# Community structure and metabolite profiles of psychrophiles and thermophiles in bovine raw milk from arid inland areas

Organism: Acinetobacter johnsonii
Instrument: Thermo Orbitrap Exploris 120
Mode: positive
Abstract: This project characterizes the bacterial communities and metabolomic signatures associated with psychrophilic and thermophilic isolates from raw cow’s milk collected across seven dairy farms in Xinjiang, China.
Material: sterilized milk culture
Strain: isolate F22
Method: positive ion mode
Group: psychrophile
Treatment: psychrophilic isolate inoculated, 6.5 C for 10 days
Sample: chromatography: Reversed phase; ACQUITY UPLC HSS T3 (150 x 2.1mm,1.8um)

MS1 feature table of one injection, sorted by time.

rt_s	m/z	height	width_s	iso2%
352	446.2554	1.5e5	3	-
352	430.3539	9.9e4	2	-
352	282.2800	4.8e4	8	-
352	820.5342	4.8e4	3	-
352	129.1026	4.2e4	4	-
352	109.1014	4.1e4	3	-
352	130.0866	4.1e4	10	-
352	286.2751	3.8e4	4	-
352	295.1185	3.0e5	2	-
352	867.3740	2.9e5	2	-
352	135.0808	2.4e5	2	-
352	119.0836	2.4e5	2	-
352	515.2767	1.7e5	3	-
352	113.0170	1.4e5	31	-
352	255.5831	1.3e5	2	-
352	165.0762	1.2e5	2	-
352	483.2504	1.1e5	3	-
352	672.4289	1.0e5	2	-
352	256.5834	8.9e4	1	-
352	235.0697	8.4e4	2	-
352	257.0822	7.6e4	2	-
352	515.1369	6.1e4	3	-
352	388.3436	5.9e4	5	-
352	505.1826	5.3e4	2	-
352	502.2804	5.3e4	2	-
352	143.0343	5.2e4	7	-
352	353.2933	4.4e4	1	-
352	277.1076	4.1e4	1	-
352	298.3114	4.1e4	3	-
352	732.5540	4.0e4	9	-
352	328.3222	3.6e4	3	-
352	397.2021	3.4e5	3	-
352	458.2549	2.9e5	3	-
352	299.1498	1.2e5	2	-
352	554.2743	1.0e5	5	-
352	488.3021	8.1e4	2	-
352	486.2866	6.0e4	2	-
352	147.0656	5.1e4	2	-
352	473.2661	2.3e5	4	-
352	346.2365	1.7e5	2	-
352	141.9837	9.7e4	45	-
352	476.2657	7.7e4	4	-
352	313.3305	7.2e4	3	-
352	137.0462	5.0e4	8	-
352	429.3742	4.5e4	9	-
352	411.3635	4.4e4	7	-
352	154.9673	3.7e4	3	-
353	766.5241	3.4e5	2	-
353	744.5454	1.9e5	2	-
353	306.2437	1.2e5	2	-
353	300.3271	1.2e5	3	-
353	282.1425	1.1e5	3	-
353	455.1683	1.0e5	3	-
353	372.3483	9.2e4	4	-
353	331.2642	7.2e4	7	-
353	765.5172	5.8e4	1	-
353	195.1385	4.6e4	2	-
353	553.5116	4.1e4	5	-
353	439.3908	1.4e5	3	-
353	112.5200	6.1e4	12	-
353	394.1356	4.8e4	11	-
353	175.1487	4.7e4	7	-
353	368.3023	4.2e4	3	-
353	692.4156	3.9e4	3	-
353	734.5713	3.7e4	5	-
353	390.3589	5.8e4	2	-
353	126.0553	5.8e4	5	-
353	100.5131	5.4e4	7	-
353	251.1648	5.1e4	2	-
353	808.5826	5.0e4	3	-
353	482.4056	4.5e4	3	-
353	351.2752	3.8e4	2	-
354	423.2002	1.9e5	3	-
354	396.3461	1.0e5	2	-
354	373.2574	9.3e4	4	-
354	388.3799	9.3e4	3	-
354	383.6161	7.9e4	2	-
354	422.3127	7.6e4	2	-
354	103.9559	5.7e4	30	-
354	337.2367	3.7e4	6	-
354	201.9729	3.6e4	4	-
354	412.3800	9.0e4	2	-
354	418.2450	8.9e4	2	-
354	291.1951	3.9e4	2	-
354	281.2959	1.8e5	3	-
354	383.3043	8.6e4	3	-
354	352.3202	7.8e4	3	-
354	243.1961	7.1e4	2	-
354	418.3904	6.2e4	2	-
354	701.5183	6.0e4	2	-
354	239.2013	5.9e4	6	-
354	221.1907	4.9e4	3	-
354	203.1799	4.6e4	3	-
354	109.1015	4.0e4	1	-
354	295.1911	1.3e5	3	-
354	329.0223	9.0e4	2	-
354	395.1691	7.4e4	3	-
354	330.9298	5.8e4	6	-
354	420.3184	5.3e4	3	-
355	325.0283	2.7e5	3	104
355	292.2278	9.8e4	3	-
355	315.1213	8.6e4	3	-
355	700.5179	7.3e4	1	-
355	167.9991	5.1e4	2	-
355	542.4278	4.5e4	9	-
355	192.1390	3.6e4	3	-
355	318.1921	3.4e5	5	-
355	113.0600	1.9e5	5	-
355	346.2236	1.4e5	4	-
355	345.3568	6.2e4	6	-
355	180.0662	3.6e4	3	-
355	419.3149	3.2e5	3	-
355	301.1656	1.5e5	4	-
355	837.6224	5.7e4	3	-
355	477.3681	4.1e4	3	-
355	688.2025	4.1e4	3	-
355	615.4937	3.9e4	3	-
355	251.1819	3.5e4	3	-
356	333.2054	5.4e4	6	-
356	252.1239	1.8e5	3	-
356	290.2852	7.5e4	3	-
356	311.1847	6.3e4	2	-
356	264.1575	5.4e4	2	-
356	307.1897	4.9e4	3	-
356	602.5240	4.5e4	3	-
356	877.4839	4.2e4	2	-
356	594.1607	3.8e4	5	-
356	495.3015	3.8e4	4	-
356	253.1443	1.9e5	2	-
356	383.9503	4.6e4	2	-
357	251.1650	1.4e5	3	-
357	267.1963	6.2e4	8	-
357	269.2119	4.9e4	4	-
357	370.3331	4.2e4	3	-
357	270.2437	4.0e4	2	-
357	293.2118	3.9e4	4	-
357	290.2101	3.8e5	3	-
357	268.2280	3.1e5	3	-
357	250.1786	2.2e5	20	-
357	251.2013	6.2e4	16	-
357	198.1859	4.8e4	7	-
357	150.0271	4.4e4	7	-
357	221.9947	3.9e4	3	-
357	285.2993	3.9e4	3	-
357	226.9522	3.5e4	4	-
357	572.2470	9.4e4	4	-
357	600.2785	7.5e4	3	-
357	720.5119	7.1e4	2	-
357	355.0710	4.9e4	5	-
357	751.6215	3.7e5	3	17
357	431.3259	7.4e4	5	-
357	731.1970	6.0e4	2	-
357	281.2485	3.6e4	3	-
357	130.0866	3.6e4	5	-
358	310.2364	1.4e5	3	-
358	577.2021	1.4e5	4	-
358	172.1701	5.5e4	3	-
358	129.1026	4.1e4	4	-
358	303.1348	1.5e5	2	-
358	182.0099	4.2e4	2	-
358	681.4442	3.9e4	2	-
358	358.3328	3.4e5	2	-
358	328.3221	3.3e5	3	-
358	411.2158	2.3e5	3	-
358	209.1907	2.2e5	4	-
358	688.2344	1.4e5	3	-
358	711.3103	6.9e4	3	-
358	145.9859	5.5e4	26	-
358	637.4152	5.0e4	1	-
358	540.4486	3.7e4	3	-
359	389.2336	3.5e5	3	-
359	632.4604	1.7e5	2	-
359	683.2783	7.6e4	3	-
359	473.3193	7.2e4	24	-
359	724.4411	7.1e4	2	-
359	310.3115	6.3e4	19	-
359	307.2490	4.9e4	3	-
359	808.5792	4.1e4	3	-
359	356.3535	2.9e5	3	-
359	439.2010	2.7e5	2	-
359	135.0808	1.1e5	3	-
359	741.4455	4.8e4	9	-
359	395.3686	4.8e4	5	-
359	137.1077	4.4e4	9	-
359	109.1015	4.0e4	3	-
359	588.4342	2.0e5	2	-
359	191.1437	1.9e5	3	-
359	281.1392	1.6e5	3	-
359	119.0859	1.4e5	2	-
359	397.2021	1.1e5	3	-
359	191.1800	9.2e4	5	-
359	352.3222	8.2e4	6	-
359	846.4459	7.8e4	1	-
359	462.2765	6.2e4	2	-
359	400.3800	5.9e4	3	-
359	250.2174	5.4e4	4	-
359	473.2663	4.3e4	2	-
359	195.1386	4.1e4	4	-
359	549.3627	9.0e4	2	-
359	295.1184	6.8e4	2	-
